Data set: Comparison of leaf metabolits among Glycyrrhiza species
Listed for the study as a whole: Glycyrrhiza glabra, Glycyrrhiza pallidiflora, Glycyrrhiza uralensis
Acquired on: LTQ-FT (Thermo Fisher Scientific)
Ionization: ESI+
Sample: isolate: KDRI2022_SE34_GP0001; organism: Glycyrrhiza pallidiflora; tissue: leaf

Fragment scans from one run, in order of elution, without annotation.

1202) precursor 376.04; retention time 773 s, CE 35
  307.96, 1000

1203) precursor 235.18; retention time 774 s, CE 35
  86.10, 1000

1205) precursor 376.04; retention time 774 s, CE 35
  308.00, 1000

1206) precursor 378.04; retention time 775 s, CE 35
  310.00, 1000

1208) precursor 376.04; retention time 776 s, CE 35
  307.97, 1000

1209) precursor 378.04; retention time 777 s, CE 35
  309.98, 1000

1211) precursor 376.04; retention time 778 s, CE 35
  307.99, 1000

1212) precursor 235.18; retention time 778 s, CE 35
  86.09, 1000

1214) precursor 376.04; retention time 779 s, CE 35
  307.98, 1000

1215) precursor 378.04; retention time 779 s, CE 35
  309.97, 1000

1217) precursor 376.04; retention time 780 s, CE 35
  307.99, 1000

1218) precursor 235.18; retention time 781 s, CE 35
  86.09, 1000

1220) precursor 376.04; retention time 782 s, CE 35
  307.99, 1000

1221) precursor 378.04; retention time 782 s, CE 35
  309.99, 1000

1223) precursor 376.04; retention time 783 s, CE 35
  308.00, 1000

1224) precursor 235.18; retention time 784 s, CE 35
  86.09, 1000

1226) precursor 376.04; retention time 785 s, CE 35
  307.97, 1000

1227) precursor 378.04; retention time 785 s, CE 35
  310.00, 1000

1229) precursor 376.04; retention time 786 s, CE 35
  307.97, 1000

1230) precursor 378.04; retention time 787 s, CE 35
  309.96, 1000

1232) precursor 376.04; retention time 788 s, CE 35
  307.95, 1000

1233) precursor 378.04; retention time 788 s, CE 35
  309.97, 1000

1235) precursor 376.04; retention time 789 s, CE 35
  307.96, 1000

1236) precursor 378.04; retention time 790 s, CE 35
  309.96, 1000

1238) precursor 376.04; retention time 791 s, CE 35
  307.98, 1000

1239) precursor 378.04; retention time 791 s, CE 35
  309.98, 1000

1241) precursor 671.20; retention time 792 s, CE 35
  307.21, 140
  387.13, 104
  481.20, 1000
  519.25, 103
  523.22, 131
  579.28, 29
  591.35, 25
  595.22, 51
  635.15, 36
  653.25, 28

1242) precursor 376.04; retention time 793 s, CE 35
  307.97, 1000

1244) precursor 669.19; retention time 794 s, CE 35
  307.14, 139
  387.13, 105
  481.17, 1000
  519.11, 93
  523.26, 130
  579.24, 28
  591.27, 27
  595.31, 51
  635.20, 33
  653.19, 26

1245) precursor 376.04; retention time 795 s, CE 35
  307.97, 1000

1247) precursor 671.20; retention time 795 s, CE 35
  307.11, 141
  387.14, 99
  481.18, 1000
  519.18, 98
  523.24, 131
  579.16, 28
  591.20, 25
  595.22, 49
  635.26, 37
  653.15, 28

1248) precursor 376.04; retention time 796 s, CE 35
  307.96, 1000

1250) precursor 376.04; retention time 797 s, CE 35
  307.97, 1000

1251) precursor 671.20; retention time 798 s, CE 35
  307.13, 140
  387.14, 92
  481.20, 1000
  519.14, 89
  523.24, 114
  579.21, 28
  591.22, 24
  595.28, 45
  635.22, 35
  653.25, 28

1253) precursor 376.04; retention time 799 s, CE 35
  307.96, 1000

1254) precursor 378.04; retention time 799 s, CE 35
  309.96, 1000

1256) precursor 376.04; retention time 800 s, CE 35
  307.98, 1000

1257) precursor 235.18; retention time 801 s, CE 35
  86.11, 1000

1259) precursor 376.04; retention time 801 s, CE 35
  307.97, 1000

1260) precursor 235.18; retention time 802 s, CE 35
  86.09, 1000

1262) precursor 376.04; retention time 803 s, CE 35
  308.00, 1000

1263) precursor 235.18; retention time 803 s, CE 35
  86.10, 1000

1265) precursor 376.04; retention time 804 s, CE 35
  307.96, 1000

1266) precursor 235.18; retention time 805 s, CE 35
  86.12, 1000

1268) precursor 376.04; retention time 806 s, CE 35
  307.95, 1000

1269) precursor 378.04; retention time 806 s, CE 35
  309.96, 1000

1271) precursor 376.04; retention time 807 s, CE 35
  307.92, 1000

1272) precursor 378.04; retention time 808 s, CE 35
  309.97, 1000

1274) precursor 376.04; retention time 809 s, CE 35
  307.97, 1000

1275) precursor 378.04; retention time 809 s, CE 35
  309.99, 1000

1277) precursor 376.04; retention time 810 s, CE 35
  307.97, 1000
